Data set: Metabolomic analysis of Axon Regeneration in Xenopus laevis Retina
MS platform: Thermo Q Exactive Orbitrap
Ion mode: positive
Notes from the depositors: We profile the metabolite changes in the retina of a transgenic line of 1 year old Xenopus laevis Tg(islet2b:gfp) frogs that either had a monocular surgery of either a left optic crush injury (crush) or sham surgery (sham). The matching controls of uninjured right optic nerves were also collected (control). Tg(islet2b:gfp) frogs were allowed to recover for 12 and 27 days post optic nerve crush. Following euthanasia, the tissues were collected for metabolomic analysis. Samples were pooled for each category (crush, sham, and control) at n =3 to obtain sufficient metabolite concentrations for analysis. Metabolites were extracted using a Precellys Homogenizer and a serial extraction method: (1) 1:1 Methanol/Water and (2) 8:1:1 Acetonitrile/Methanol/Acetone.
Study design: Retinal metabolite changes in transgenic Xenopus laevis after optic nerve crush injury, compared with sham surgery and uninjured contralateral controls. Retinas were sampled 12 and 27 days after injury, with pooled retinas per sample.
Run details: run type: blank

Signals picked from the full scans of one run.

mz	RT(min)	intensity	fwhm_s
355.123	0.05	3.2e5	7
278.080	0.05	2.8e5	6
391.192	0.05	2.4e5	5
555.162	0.05	2.2e5	7
320.288	0.05	2.0e5	5
262.135	0.05	1.8e5	7
394.351	0.05	1.7e5	5
280.087	0.05	1.7e5	5
496.093	0.05	1.5e5	5
604.242	0.05	1.5e5	5
115.123	0.05	1.5e5	6
392.213	0.05	1.2e5	5
351.169	0.05	1.2e5	5
705.133	0.05	9.6e4	6
414.320	0.05	9.2e4	9
281.079	0.05	9.1e4	7
635.454	0.05	8.7e4	5
708.487	0.05	8.6e4	6
533.386	0.05	8.4e4	6
310.258	0.05	8.2e4	5
567.347	0.05	8.2e4	5
70.066	0.09	2.3e4	10
184.062	0.11	2.4e4	6
158.117	0.16	2.6e4	14
810.555	0.17	2.3e4	8
83.057	0.19	8.0e4	9
786.474	0.19	3.2e4	11
279.566	0.19	3.1e4	9
339.169	0.19	2.3e4	7
282.315	0.21	3.1e5	7
173.078	0.21	2.9e5	5
271.151	0.21	2.7e5	7
233.201	0.21	2.4e5	5
139.123	0.21	2.4e5	5
341.265	0.21	1.9e5	7
327.250	0.21	1.7e5	6
319.283	0.21	1.6e5	5
259.151	0.21	1.6e5	7
245.135	0.21	1.4e5	6
365.156	0.21	1.3e5	7
296.294	0.21	1.2e5	7
305.267	0.21	1.2e5	6
355.281	0.21	1.1e5	7
409.182	0.21	1.1e5	6
255.156	0.21	1.1e5	9
333.299	0.21	9.9e4	5
371.239	0.21	9.6e4	7
329.192	0.21	9.2e4	8
270.278	0.21	8.6e4	7
172.169	0.21	8.0e4	6
187.094	0.21	7.9e4	8
315.177	0.21	7.7e4	8
153.138	0.21	7.2e4	7
200.200	0.21	6.5e4	7
302.284	0.21	4.7e4	13
298.185	0.21	4.4e4	8
257.135	0.21	4.0e4	8
99.092	0.21	3.5e4	9
612.367	0.21	3.3e4	7
407.049	0.21	3.0e4	9
316.082	0.21	3.0e4	6
74.098	0.26	2.7e4	10
86.097	0.28	2.6e5	8
132.003	0.28	2.2e5	6
146.019	0.28	1.7e5	9
106.046	0.28	1.6e5	6
90.977	0.28	1.0e5	12
148.993	0.28	9.0e4	11
81.988	0.28	4.5e4	5
158.096	0.32	2.8e4	8
230.087	0.33	3.6e4	16
135.101	0.33	2.6e4	5
279.100	0.34	2.9e5	3
393.208	0.34	2.7e5	6
259.151	0.34	2.5e5	3
327.250	0.34	2.5e5	3
365.156	0.34	2.2e5	3
167.154	0.34	2.0e5	3
229.140	0.34	2.0e5	3
321.130	0.34	1.9e5	3
289.140	0.34	1.9e5	6
279.065	0.34	1.8e5	3
255.156	0.34	1.8e5	3
409.182	0.34	1.8e5	6
213.109	0.34	1.7e5	5
286.064	0.34	1.6e5	4
437.234	0.34	1.4e5	3
338.149	0.34	1.3e5	3
201.109	0.34	1.1e5	6
233.078	0.34	1.0e5	4
303.141	0.34	1.0e5	6
347.182	0.34	1.0e5	7
474.291	0.34	9.9e4	6
153.138	0.34	9.3e4	4
527.273	0.34	8.9e4	6
389.082	0.34	8.2e4	6
405.260	0.34	7.3e4	13
858.249	0.34	7.2e4	7
611.354	0.34	7.1e4	9
330.314	0.34	6.8e4	17
556.166	0.34	6.4e4	4
497.234	0.34	6.4e4	14
468.388	0.34	6.2e4	13
324.160	0.34	6.0e4	8
425.286	0.34	6.0e4	18
587.273	0.34	5.9e4	8
339.129	0.34	5.8e4	5
368.263	0.34	5.7e4	11
306.306	0.34	5.6e4	5
342.211	0.34	5.5e4	11
445.334	0.34	5.3e4	10
329.235	0.34	4.8e4	15
581.365	0.34	4.8e4	17
249.169	0.34	4.8e4	4
417.208	0.34	4.5e4	11
126.111	0.34	4.4e4	9
164.143	0.36	2.7e4	17
74.096	0.38	1.3e5	5
324.142	0.38	5.1e4	5
516.388	0.38	4.3e4	20
222.054	0.39	2.7e4	7
141.113	0.41	2.5e4	9
185.059	0.41	2.0e4	8
202.055	0.48	7.4e4	34
352.170	0.48	5.9e4	18
352.320	0.48	3.5e4	21
656.393	0.48	3.5e4	13
632.274	0.48	3.4e4	7
497.085	0.48	3.3e4	8
506.323	0.48	3.1e4	9
479.295	0.48	2.8e4	8
86.024	0.50	2.3e4	7
157.133	0.55	3.0e4	8
155.154	0.57	3.1e5	4
371.091	0.57	2.6e5	4
365.156	0.57	2.2e5	4
259.151	0.57	2.0e5	4
318.278	0.57	1.9e5	4
101.108	0.57	1.8e5	4
245.135	0.57	1.7e5	4
371.239	0.57	1.5e5	4
111.092	0.57	1.5e5	4
409.182	0.57	1.5e5	4
289.140	0.57	1.5e5	4
329.192	0.57	1.5e5	4
312.289	0.57	1.5e5	4
296.294	0.57	1.5e5	4
355.281	0.57	1.5e5	4
295.078	0.57	1.3e5	6
284.339	0.57	1.3e5	5
580.163	0.57	1.2e5	6
85.076	0.57	1.2e5	4
437.234	0.57	1.2e5	4
493.312	0.57	1.1e5	4
425.286	0.57	8.2e4	5
228.232	0.57	8.2e4	5
483.247	0.57	8.2e4	4
231.120	0.57	7.5e4	7
595.380	0.57	7.2e4	4
537.338	0.57	6.5e4	3
352.192	0.57	6.3e4	16
94.065	0.57	5.6e4	20
272.294	0.57	5.5e4	9
103.131	0.57	4.8e4	11
302.284	0.57	4.5e4	9
257.135	0.57	4.3e4	14
334.286	0.57	4.2e4	11
143.118	0.57	3.5e4	4
286.565	0.59	5.3e4	13
91.114	0.64	3.8e4	7
400.181	0.67	5.2e4	10
442.352	0.67	4.2e4	32
209.051	0.67	3.3e4	10
342.101	0.69	2.7e5	18
551.252	0.69	9.7e4	16
604.242	0.69	9.5e4	23
167.055	0.69	4.1e4	10
236.185	0.69	4.1e4	24
632.274	0.69	3.7e4	6
368.263	0.69	3.6e4	10
339.169	0.69	3.4e4	12
191.127	0.69	3.1e4	11
329.235	0.71	4.5e4	8
135.101	0.71	3.3e4	18
123.100	0.73	3.5e4	12
184.062	0.73	3.2e4	6
131.118	0.73	2.7e4	15
164.143	0.73	2.7e4	11
343.104	0.77	6.5e4	16
225.188	0.77	6.2e4	20
324.142	0.77	5.5e4	16
205.993	0.77	4.9e4	20
445.334	0.77	4.9e4	20
294.111	0.77	4.6e4	12
323.082	0.77	4.4e4	21
280.087	0.82	3.1e5	5
371.239	0.82	3.0e5	5
355.281	0.82	2.9e5	5
296.294	0.82	2.9e5	5
167.154	0.82	2.9e5	5
158.154	0.82	2.8e5	5
329.192	0.82	2.8e5	7
173.078	0.82	2.6e5	12
312.289	0.82	2.5e5	7
409.182	0.82	2.5e5	7
315.177	0.82	2.4e5	7
295.078	0.82	2.3e5	5
255.156	0.82	2.2e5	7
270.278	0.82	2.2e5	5
555.162	0.82	2.2e5	16
437.234	0.82	2.2e5	5
405.052	0.82	2.1e5	7
347.182	0.82	2.0e5	7
144.138	0.82	1.9e5	5
493.312	0.82	1.9e5	7
228.232	0.82	1.8e5	7
231.120	0.82	1.7e5	7
186.185	0.82	1.7e5	5
453.208	0.82	1.7e5	7
329.171	0.82	1.7e5	8
172.169	0.82	1.6e5	7
233.078	0.82	1.6e5	7
449.286	0.82	1.6e5	8
507.328	0.82	1.6e5	7
527.273	0.82	1.6e5	7
479.094	0.82	1.6e5	8
483.247	0.82	1.5e5	9
213.109	0.82	1.5e5	7
551.354	0.82	1.4e5	7
153.138	0.82	1.4e5	8
132.102	0.82	1.4e5	10
281.079	0.82	1.4e5	8
463.301	0.82	1.4e5	5
317.048	0.82	1.4e5	10
457.276	0.82	1.4e5	15
857.245	0.82	1.2e5	8
187.094	0.82	1.1e5	12
272.294	0.82	1.1e5	5
298.185	0.82	9.5e4	27
77.039	0.82	9.3e4	15
130.122	0.82	9.3e4	13
249.169	0.82	9.3e4	8
257.135	0.82	8.7e4	8
611.373	0.82	8.6e4	21
917.254	0.82	8.5e4	8
134.117	0.82	8.4e4	14
352.193	0.82	8.2e4	10
512.414	0.82	7.2e4	18
612.367	0.82	7.1e4	12
655.399	0.82	6.8e4	22
428.212	0.82	6.7e4	10
254.159	0.82	6.5e4	21
497.085	0.82	6.4e4	14
480.289	0.82	6.3e4	25
486.377	0.82	6.3e4	15
516.388	0.82	5.9e4	18
723.506	0.82	5.9e4	25
209.138	0.82	5.8e4	10
786.475	0.82	5.8e4	26
288.252	0.84	4.5e4	18
338.253	0.84	3.9e4	27
122.081	0.90	5.8e4	32
98.043	0.93	7.5e4	13
665.465	0.93	5.2e4	13
144.102	0.93	5.1e4	14
91.114	0.93	4.8e4	8
86.024	0.93	3.8e4	13
223.014	0.95	1.0e5	43
85.068	0.95	5.8e4	8
140.107	0.95	5.2e4	10
338.014	0.97	1.6e5	14
228.072	0.97	7.4e4	18
185.059	0.99	1.5e5	22
309.059	0.99	1.1e5	15
279.566	0.99	8.9e4	21
226.085	0.99	8.5e4	10
295.044	0.99	8.1e4	9
125.025	0.99	6.4e4	15
126.022	0.99	6.0e4	12
269.002	0.99	5.8e4	9
94.065	0.99	4.8e4	12
354.148	1.01	2.8e5	6
181.028	1.01	2.7e5	20
326.377	1.01	2.7e5	19
520.331	1.01	2.3e5	22
318.278	1.01	2.3e5	23
202.055	1.01	2.3e5	10
348.325	1.01	2.1e5	37
368.424	1.01	2.1e5	38
366.291	1.01	2.1e5	29
319.295	1.01	2.1e5	22
372.258	1.01	1.9e5	22
536.364	1.01	1.9e5	19
320.294	1.01	1.6e5	19
285.327	1.01	1.6e5	37
338.260	1.01	1.5e5	19
278.117	1.01	1.5e5	5
83.040	1.01	1.3e5	9
564.358	1.01	1.3e5	22
200.023	1.01	1.2e5	18
230.247	1.01	1.1e5	24
91.054	1.01	1.0e5	47
285.210	1.01	1.0e5	27
608.384	1.01	9.8e4	19
167.055	1.01	9.7e4	24
126.111	1.01	9.6e4	28
71.082	1.01	8.2e4	44
128.143	1.01	6.8e4	21
452.393	1.01	6.7e4	24
355.287	1.01	6.5e4	26
213.152	1.01	6.2e4	12
329.235	1.01	5.7e4	9
368.263	1.01	5.4e4	13
293.046	1.03	2.3e5	18
99.056	1.03	1.0e5	43
308.062	1.03	8.7e4	13
202.028	1.03	7.6e4	12
285.014	1.03	7.5e4	14
208.081	1.03	6.8e4	12
214.998	1.03	5.4e4	15
283.017	1.05	1.2e5	19
313.970	1.05	8.9e4	17
294.047	1.05	7.8e4	14
323.999	1.05	7.7e4	19
168.051	1.05	6.8e4	18
169.045	1.05	6.3e4	10
106.086	1.05	5.9e4	12
312.237	1.07	7.2e4	55
143.018	1.07	6.2e4	13
210.072	1.07	6.1e4	14
83.081	1.10	2.0e5	14
230.087	1.10	1.1e5	18
74.096	1.12	2.9e5	9
417.208	1.12	1.2e5	29
312.362	1.12	1.2e5	38
100.087	1.12	9.4e4	8
286.310	1.12	8.4e4	23
314.324	1.12	7.8e4	12
113.071	1.12	6.8e4	24
296.206	1.12	6.4e4	30
95.060	1.14	3.1e5	9
84.081	1.14	3.1e5	252
197.000	1.14	9.6e4	12
214.014	1.14	9.6e4	31
203.995	1.14	9.4e4	54
333.299	1.14	8.7e4	30
191.127	1.14	8.0e4	17
506.353	1.14	7.6e4	24
562.416	1.14	6.3e4	13
241.183	1.16	1.4e5	101
238.201	1.16	1.2e5	190
138.091	1.16	1.1e5	247
179.127	1.16	9.2e4	19
229.271	1.16	7.4e4	45
324.160	1.16	7.0e4	15
159.112	1.16	6.5e4	18
106.053	1.16	6.2e4	8
115.087	1.18	2.9e5	31
215.983	1.18	1.1e5	36
226.128	1.18	9.2e4	10
374.341	1.18	9.1e4	20
347.313	1.18	9.1e4	28
348.133	1.18	9.0e4	63
323.082	1.18	7.3e4	18
368.288	1.18	7.2e4	15
288.252	1.18	7.2e4	6
721.128	1.18	6.7e4	13
278.968	1.18	6.4e4	32
497.085	1.18	6.1e4	19
124.087	1.20	2.1e5	47
635.455	1.20	1.4e5	74
242.284	1.20	1.1e5	38
75.094	1.20	1.1e5	61
199.169	1.20	9.1e4	61
158.117	1.20	6.9e4	17
200.996	1.22	2.0e5	41
351.169	1.22	1.5e5	20
108.068	1.22	1.5e5	188
240.027	1.22	1.1e5	27
571.121	1.22	9.5e4	47
334.286	1.22	9.4e4	72
238.164	1.22	8.8e4	109
655.400	1.22	7.7e4	22
368.263	1.22	7.1e4	14
620.435	1.24	2.9e5	31
83.053	1.24	1.5e5	24
405.208	1.24	1.5e5	35
356.127	1.24	1.4e5	19
278.085	1.24	1.1e5	19
516.388	1.24	9.6e4	18
416.284	1.24	8.4e4	40
163.123	1.24	7.4e4	42
153.138	1.24	7.2e4	14
106.086	1.24	6.6e4	8
95.059	1.29	1.4e5	35
108.081	1.29	1.0e5	120
86.097	1.31	3.1e5	5
578.904	1.31	1.2e5	37
330.315	1.31	1.1e5	10
612.367	1.31	1.0e5	70
